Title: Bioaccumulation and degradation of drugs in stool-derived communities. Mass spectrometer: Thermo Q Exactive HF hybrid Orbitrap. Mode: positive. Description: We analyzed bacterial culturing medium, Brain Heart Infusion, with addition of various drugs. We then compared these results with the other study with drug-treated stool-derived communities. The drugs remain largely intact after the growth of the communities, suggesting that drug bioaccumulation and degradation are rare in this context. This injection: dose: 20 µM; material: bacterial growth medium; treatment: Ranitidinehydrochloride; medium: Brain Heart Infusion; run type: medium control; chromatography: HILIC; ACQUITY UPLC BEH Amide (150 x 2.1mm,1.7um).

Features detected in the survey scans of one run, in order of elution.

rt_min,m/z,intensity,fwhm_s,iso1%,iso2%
0.58,273.1809,1.8e6,9,-,-
0.58,150.9513,1.2e6,3,-,-
0.59,260.9558,2.4e6,4,-,-
0.60,63.0070,2.8e6,7,-,-
0.60,143.9902,2.6e6,5,-,-
0.60,83.0166,1.9e6,6,-,-
0.60,246.9313,1.6e6,3,-,-
0.60,62.0190,4.3e6,6,-,-
0.60,373.0073,2.5e6,2,-,-
0.60,65.9940,2.3e6,7,-,-
0.61,81.0043,2.5e6,2,-,-
0.61,274.1837,2.0e6,3,-,-
0.61,62.9905,4.0e6,6,-,-
0.61,162.0774,2.9e6,5,-,-
0.61,161.0269,2.6e6,5,-,-
0.61,221.9731,2.5e6,10,-,-
0.61,255.9629,2.4e6,7,-,-
0.62,154.0863,4.1e6,9,-,-
0.63,146.0601,2.9e6,4,-,-
0.64,115.0504,2.4e6,5,-,-
0.64,453.3071,1.5e6,2,-,-
0.64,186.1124,1.2e6,4,-,-
0.64,160.0969,3.0e6,3,-,-
0.64,204.1232,2.4e6,5,-,-
0.64,168.1017,1.2e6,5,-,-
0.64,336.1666,8.8e5,4,-,-
0.66,305.1708,3.7e6,10,-,-
0.66,186.0761,1.6e6,4,-,-
0.66,292.1036,1.1e6,3,-,-
0.67,339.1373,3.4e6,3,-,-
0.68,81.0146,1.2e6,3,-,-
0.69,126.4943,2.0e6,5,-,-
0.69,147.0074,1.8e6,3,-,-
0.69,108.0447,1.6e6,5,-,-
0.69,204.0868,1.2e6,2,-,-
0.69,104.0709,1.0e6,6,-,-
0.70,149.0710,2.9e6,4,-,-
0.70,135.0554,8.5e5,2,-,-
0.70,250.1550,6.5e5,4,-,-
0.70,174.1319,6.3e5,4,-,-
0.70,207.1857,2.6e6,4,-,-
0.70,128.5138,2.6e6,6,-,-
0.70,188.0918,1.4e6,5,-,-
0.70,198.1127,1.2e6,8,-,-
0.70,421.2448,1.0e6,4,-,-
0.70,241.0821,9.7e5,2,-,-
0.70,218.9757,8.8e5,6,-,-
0.70,143.0815,6.9e5,3,-,-
0.70,384.2493,5.3e5,2,-,-
0.70,333.0565,4.3e5,3,-,-
0.71,117.0060,2.4e6,6,-,-
0.71,172.0969,1.2e6,5,-,-
0.72,138.0914,3.8e6,10,-,-
0.72,217.9773,2.7e6,8,-,-
0.72,90.0553,2.6e6,32,-,-
0.72,229.1546,2.3e6,6,-,-
0.72,236.0952,1.2e6,4,-,-
0.72,176.9507,1.1e6,6,-,-
0.72,368.9024,9.8e5,2,-,-
0.72,199.9753,9.5e5,3,-,-
0.72,108.0008,6.7e5,3,-,-
0.72,168.0631,2.8e6,3,-,-
0.72,128.0708,2.2e6,6,-,-
0.72,241.1699,2.0e6,3,-,-
0.72,370.2337,1.6e6,5,-,-
0.72,511.2554,1.5e6,4,25,-
0.72,331.9151,1.4e6,2,-,-
0.72,259.1653,1.4e6,11,-,-
0.72,213.1023,1.3e6,4,-,-
0.72,384.3474,9.2e5,4,-,-
0.72,239.1391,8.7e5,7,-,-
0.72,177.1023,7.7e5,4,-,-
0.72,163.0867,7.7e5,2,-,-
0.72,237.1234,7.6e5,4,-,-
0.72,223.9884,7.0e5,21,-,-
0.72,284.1969,6.8e5,3,-,-
0.72,241.1548,5.2e5,6,-,-
0.72,224.1394,5.1e5,6,-,-
0.72,301.1759,5.0e5,4,-,-
0.72,469.3024,4.3e5,4,-,-
0.73,122.0966,3.7e6,4,12,-
0.73,114.0552,2.5e6,5,-,-
0.73,201.1235,1.9e6,4,-,-
0.73,263.9989,1.5e6,3,-,-
0.73,309.1556,1.3e6,4,-,-
0.73,208.0968,1.1e6,4,-,-
0.73,342.0749,8.5e5,4,-,-
0.73,296.0692,8.5e5,3,-,-
0.73,301.0482,7.4e5,4,-,-
0.73,296.0330,7.0e5,2,-,-
0.73,227.0115,6.7e5,2,-,-
0.73,309.1451,6.1e5,3,-,-
0.73,288.1341,5.3e5,5,-,-
0.73,282.1450,4.5e5,4,-,-
0.73,222.9720,4.3e5,2,-,-
0.73,210.1237,4.3e5,6,-,-
0.73,191.1392,3.3e5,2,-,-
0.74,174.0761,2.1e6,3,-,-
0.74,114.0916,1.7e6,63,-,-
0.74,196.0582,7.6e5,2,-,-
0.74,122.0602,5.1e5,6,-,-
0.74,96.0448,4.3e5,3,-,-
0.74,680.4799,3.6e5,4,-,-
0.74,305.1515,3.6e5,3,-,-
0.74,125.0791,3.5e5,5,-,-
0.74,156.0655,4.0e6,3,8,-
0.74,140.9958,6.0e5,15,-,-
0.74,529.2653,4.7e5,2,-,-
0.75,79.0091,4.6e6,2,-,-
0.75,79.0352,3.6e6,2,-,-
0.75,111.0205,8.1e5,18,-,-
0.75,112.0181,4.8e5,2,-,-
0.75,225.1422,3.4e5,3,-,-
0.76,296.1354,1.0e6,5,-,-
0.76,291.1342,6.6e5,7,-,-
0.76,439.1323,5.4e5,2,-,-
0.76,111.0555,4.6e5,6,-,-
0.76,103.9560,3.8e5,7,-,-
0.76,565.5665,3.6e5,14,-,-
0.76,184.9856,3.6e6,18,-,-
0.76,291.1550,1.7e6,5,-,-
0.76,159.1129,1.5e6,6,-,-
0.76,139.9879,1.4e6,15,-,-
0.76,247.1073,8.4e5,3,-,-
0.76,70.0656,7.7e5,9,-,-
0.76,141.0740,6.9e5,8,-,-
0.76,97.0400,5.5e5,3,-,-
0.76,359.2652,5.4e5,4,-,-
0.76,143.9592,5.2e5,7,-,-
0.76,141.9834,4.8e5,11,-,-
0.76,211.1442,4.6e5,10,-,-
0.76,148.0604,4.5e5,24,-,-
0.76,345.0792,4.1e5,2,-,-
0.76,283.1654,3.6e5,6,-,-
0.77,79.0080,2.4e6,2,-,-
0.77,158.0812,2.2e6,5,8,-
0.77,113.9639,2.0e6,21,-,-
0.77,118.0653,1.9e6,43,-,-
0.77,317.0302,1.7e6,4,-,-
0.77,97.9691,1.6e6,10,-,-
0.77,266.1652,1.4e6,6,-,-
0.77,200.9958,1.1e6,14,-,-
0.77,287.8888,1.0e6,8,-,-
0.77,261.1446,1.0e6,8,-,-
0.77,130.1591,8.2e5,7,-,-
0.77,212.0918,7.1e5,7,-,-
0.77,269.1133,6.7e5,4,-,-
0.77,235.1077,6.5e5,6,-,-
0.77,305.8996,5.7e5,9,-,-
0.77,280.1809,4.9e5,6,-,-
0.77,264.9826,4.9e5,2,-,-
0.77,376.0589,4.7e5,2,-,-
0.77,455.2863,4.6e5,6,-,-
0.77,252.1342,4.1e5,7,-,-
0.77,227.9953,3.5e5,2,-,-
0.77,258.1531,3.4e5,6,-,-
0.78,328.9155,1.8e6,10,-,-
0.78,252.1230,7.1e5,6,-,-
0.78,335.0323,6.1e5,7,-,-
0.78,169.9773,3.5e5,14,-,-
0.78,176.0918,2.2e6,2,13,-
0.78,186.9810,1.6e6,16,-,-
0.78,358.0567,9.0e5,5,-,-
0.78,255.1340,8.9e5,7,-,-
0.78,171.1128,5.0e5,6,-,-
0.78,473.1162,3.7e5,6,-,-
0.79,130.0864,2.0e6,7,-,-
0.79,180.9898,1.8e6,15,-,-
0.79,180.1019,1.1e6,4,-,-
0.79,425.9722,8.3e5,5,-,-
0.79,194.1038,7.0e5,4,-,-
0.79,246.1336,6.3e5,5,-,-
0.79,439.9835,4.3e5,2,-,-
0.79,112.0759,3.9e5,6,-,-
0.80,138.9954,2.9e6,15,-,-
0.80,110.0651,2.2e6,4,10,-
0.80,257.1496,2.1e6,4,-,-
0.80,197.0921,1.7e6,3,-,-
0.80,441.2708,1.3e6,4,20,-
0.80,321.0694,1.2e6,3,-,-
0.80,493.2658,1.1e6,4,-,-
0.80,336.1895,9.8e5,4,-,-
0.80,280.0431,8.7e5,4,-,-
0.80,238.1073,7.7e5,7,-,-
0.80,327.1550,7.4e5,4,-,-
0.80,234.1336,7.3e5,3,-,-
0.80,95.0607,5.7e5,9,-,-
0.80,345.2214,4.9e5,11,-,-
0.80,268.1292,4.2e5,3,-,-
0.80,293.1480,3.9e5,5,-,-
0.80,319.1400,3.5e5,4,-,-
0.80,159.9692,2.3e6,14,-,-
0.80,168.1132,1.7e6,4,-,-
0.80,245.1496,1.6e6,7,-,-
0.80,271.1652,1.4e6,7,17,-
0.80,423.1035,1.1e6,4,-,-
0.80,211.1264,9.9e5,6,-,-
0.80,210.1125,9.3e5,4,-,-
0.80,103.1314,7.0e5,25,-,-
0.80,396.2130,6.3e5,4,-,-
0.80,150.0584,5.6e5,17,-,-
0.80,279.1334,5.4e5,9,-,-
0.80,153.1023,4.7e5,7,-,-
0.80,178.0863,4.6e5,5,-,-
0.80,267.1323,4.4e5,5,-,-
0.80,237.1343,4.1e5,7,-,-
0.80,285.1445,4.0e5,12,-,-
0.80,236.0529,3.9e5,4,-,-
0.80,270.0172,3.7e5,2,-,-
0.80,376.2079,3.7e5,6,-,-
0.80,303.1552,3.5e5,11,-,-
0.80,270.1813,3.4e5,10,-,-
0.81,98.5124,3.1e6,19,-,-
0.81,437.1167,1.4e6,3,19,-
0.81,224.0117,7.7e5,14,-,-
0.81,168.0656,5.3e5,5,-,-
0.81,200.0853,3.8e5,4,-,-
0.81,138.0550,3.7e5,5,-,-
0.81,387.0882,3.7e5,3,-,-
0.82,60.0449,3.2e6,9,-,-
0.82,129.0660,8.7e5,4,-,-
0.82,110.5220,5.5e5,6,-,-
0.82,366.2002,4.8e5,5,-,-
0.82,109.0226,4.4e5,11,-,-
0.82,464.1282,4.0e5,2,-,-
0.82,175.1190,3.9e5,8,-,-
0.82,84.0812,1.5e6,31,-,-
0.82,113.0348,9.0e5,3,-,-
0.82,249.0057,4.5e5,3,-,-
0.83,192.0689,1.3e6,5,-,-
0.83,480.1545,9.4e5,4,27,-
0.83,515.2866,3.6e5,6,-,-
0.84,344.2180,2.7e6,9,-,-
0.84,299.0326,1.9e6,5,9,-
0.84,340.0590,1.1e6,5,-,-
0.84,326.0432,1.0e6,4,-,-
0.84,294.0535,6.2e5,4,-,-
0.84,192.0766,6.1e5,5,-,-
0.84,187.1077,5.7e5,5,-,-
0.84,179.0791,5.0e5,3,-,-
0.85,197.1108,2.5e6,6,-,-
0.85,115.0868,1.6e6,5,-,-
0.85,285.0168,1.4e6,5,13,-
0.85,152.0707,1.1e6,10,-,-
0.85,143.0816,6.9e5,5,-,-
0.85,254.1500,6.8e5,8,-,-
0.85,255.1704,6.3e5,6,-,-
0.85,89.5071,5.6e5,24,-,-
0.85,305.1132,4.4e5,8,-,-
0.85,360.0186,4.2e5,6,-,-
0.85,509.1810,1.3e6,4,24,-
0.85,172.0968,1.2e6,9,-,-
0.85,266.0902,8.1e5,5,-,-
0.85,337.1395,5.5e5,6,-,-
0.85,288.1918,3.9e5,7,-,-
0.85,252.0843,3.5e5,5,-,-
0.85,579.1429,3.4e5,3,-,-
0.86,477.2435,1.1e6,5,22,-
0.86,466.1400,1.0e6,5,25,-
0.86,280.0374,6.8e5,4,-,-
0.86,239.1025,4.1e5,5,-,-
0.87,398.0217,1.2e6,5,-,-
0.87,229.1315,6.1e5,5,-,-
0.87,369.0856,5.5e5,5,-,-
0.87,481.1386,5.5e5,4,-,-
0.87,99.0556,3.4e6,5,-,-
0.87,116.1436,1.6e6,16,-,-
0.87,268.1656,1.5e6,7,-,-
0.87,252.1495,1.5e6,7,20,-
0.87,245.0956,1.2e6,2,-,-
0.87,74.5233,1.0e6,6,-,-
0.87,209.1285,9.0e5,5,-,-
0.87,74.5247,7.0e5,6,-,-
0.87,139.0866,5.0e5,12,-,-
0.87,241.1183,4.1e5,13,-,-
0.87,152.1304,3.9e5,4,-,-
0.87,152.1202,3.4e5,4,-,-
0.88,88.1126,4.8e6,2,-,-
0.88,323.0801,1.8e6,6,-,-
0.88,328.0591,1.3e6,6,-,-
0.88,367.1219,1.1e6,4,-,-
0.88,177.1387,1.1e6,8,-,-
0.88,141.1023,7.9e5,6,-,-
0.88,223.1805,5.0e5,9,-,-
0.88,224.1029,3.6e5,4,-,-
0.88,324.0934,3.4e5,2,-,-
0.88,589.3343,3.4e5,7,-,-
0.88,751.3062,3.3e5,4,-,-
0.89,257.1649,1.6e6,7,21,-
0.89,455.2616,1.2e6,4,-,-
0.89,524.1805,1.1e6,5,26,-
0.89,233.1032,8.9e5,5,-,-
0.89,491.2590,6.1e5,5,-,-
0.89,113.1075,5.7e5,6,-,-
0.89,594.1426,4.3e5,3,-,-
0.89,171.0764,4.0e5,5,-,-
0.89,81.0452,3.7e5,5,-,-
0.89,539.2395,4.8e5,3,-,-
0.90,183.0952,3.3e6,5,-,-
0.90,131.0816,2.0e6,5,-,-
0.90,72.0813,1.8e6,22,-,-
0.90,470.2613,1.6e6,4,26,-
0.90,284.1007,5.8e5,6,-,-
0.90,154.1590,5.6e5,9,-,-
0.90,127.0503,5.5e5,6,-,-
0.90,469.2776,5.1e5,5,-,-
0.90,375.0675,4.8e5,4,-,-
0.90,196.1081,3.8e5,6,-,-
0.90,216.0769,3.6e5,6,-,-
0.91,243.1486,3.7e6,8,-,-
0.91,114.0552,3.7e6,6,6,-
0.91,338.0799,2.7e6,5,20,-
0.91,170.0813,1.8e6,6,-,-
0.91,238.1187,9.4e5,6,-,-
0.91,379.1063,8.5e5,5,-,-
0.91,274.1186,7.7e5,6,-,-
0.91,538.1962,5.6e5,5,-,-
0.91,539.1796,5.6e5,3,-,-
0.91,310.1473,3.9e5,2,-,-
0.91,179.0451,3.8e5,4,-,-
0.91,485.2601,3.7e5,3,-,-
0.91,487.2586,5.3e5,6,-,-
0.91,266.0515,5.3e5,4,-,-
0.93,238.1338,1.8e6,7,-,-
0.93,210.1144,1.3e6,5,-,-
0.93,186.1106,1.3e6,6,-,-
0.93,105.0701,8.1e5,7,-,-
0.93,215.0698,7.0e5,4,-,-
0.93,193.0878,4.7e5,4,-,-
0.94,261.1270,4.5e6,10,10,21
0.94,204.0868,3.6e6,7,9,-
0.94,116.0709,3.2e6,7,-,-
0.94,282.1198,2.2e6,5,-,-
0.94,201.9910,1.1e6,4,-,-
0.94,249.1346,1.0e6,7,-,-
0.94,199.0869,8.0e5,4,-,-
0.94,283.1088,6.6e5,12,-,-
0.94,342.0750,6.3e5,6,-,-
0.94,328.1769,5.8e5,4,-,-
0.94,168.0656,5.4e5,6,-,-
0.94,144.0809,5.0e5,12,-,-
0.94,337.0960,3.8e5,8,-,-
0.94,383.1014,3.4e5,3,-,-
0.94,86.0968,3.7e6,2,-,-
0.94,209.1649,1.6e6,12,-,-
0.94,129.0660,8.1e5,6,-,-
0.94,516.1641,4.9e5,3,-,-
0.94,270.0948,4.8e5,9,-,-
0.95,182.0813,3.0e6,8,10,-
0.95,90.0553,2.3e6,5,-,-
0.95,192.0879,8.2e5,5,-,-
0.95,207.1129,3.5e5,20,-,-
0.96,493.1482,5.0e5,2,-,-
0.96,485.2770,4.9e5,7,-,-
0.96,164.0706,4.7e5,6,-,-
0.96,483.2429,4.3e5,4,-,-
0.96,202.1075,8.3e5,5,-,-
0.96,162.0762,5.3e5,5,-,-
0.97,294.1184,3.0e6,8,-,-
0.97,226.0686,2.2e6,6,10,-
0.97,315.0639,1.2e6,4,-,-
0.97,158.1176,1.1e6,25,-,-
0.97,258.0740,6.8e5,4,-,-
0.97,265.1176,5.1e5,10,-,-
0.97,306.0273,4.7e5,3,-,-
0.97,274.0122,4.2e5,3,-,-
0.98,204.1232,4.3e6,5,11,-
0.98,249.1235,8.7e5,8,-,-
0.98,515.1804,8.1e5,4,23,-
0.98,483.2931,5.6e5,7,-,-
0.98,175.1230,4.9e5,5,-,-
0.98,313.1760,3.9e5,10,-,-
0.98,267.0012,3.5e5,3,-,-
0.98,265.0007,1.0e6,3,-,-
0.98,151.0424,8.0e5,3,-,-
0.98,133.0319,6.5e5,4,-,-
0.98,223.1442,6.3e5,6,-,-
0.98,200.1394,5.4e5,7,-,-
0.99,213.9798,3.6e6,5,-,-
0.99,190.1075,2.9e6,6,-,-
0.99,90.0553,2.2e6,42,-,-
0.99,72.0813,1.7e6,2,-,-
0.99,300.1920,1.3e6,8,18,-
0.99,287.2079,1.2e6,8,-,-
0.99,205.0643,1.2e6,6,-,-
0.99,505.2748,9.9e5,6,25,-
0.99,144.1020,8.9e5,13,-,-
0.99,231.9904,8.6e5,6,-,-
0.99,332.1099,8.1e5,9,-,-
0.99,60.5368,7.4e5,9,-,-
0.99,373.2447,5.9e5,5,-,-
0.99,378.2010,5.9e5,7,-,-
0.99,455.1227,5.7e5,6,-,-
0.99,60.5378,5.1e5,10,-,-
0.99,233.0592,4.8e5,4,-,-
1.00,81.0175,4.8e6,8,-,-
1.00,356.2181,4.0e6,6,21,-
1.00,197.1285,2.5e6,11,14,-
1.00,280.1059,2.5e6,7,-,-
1.00,129.1024,2.2e6,5,-,-
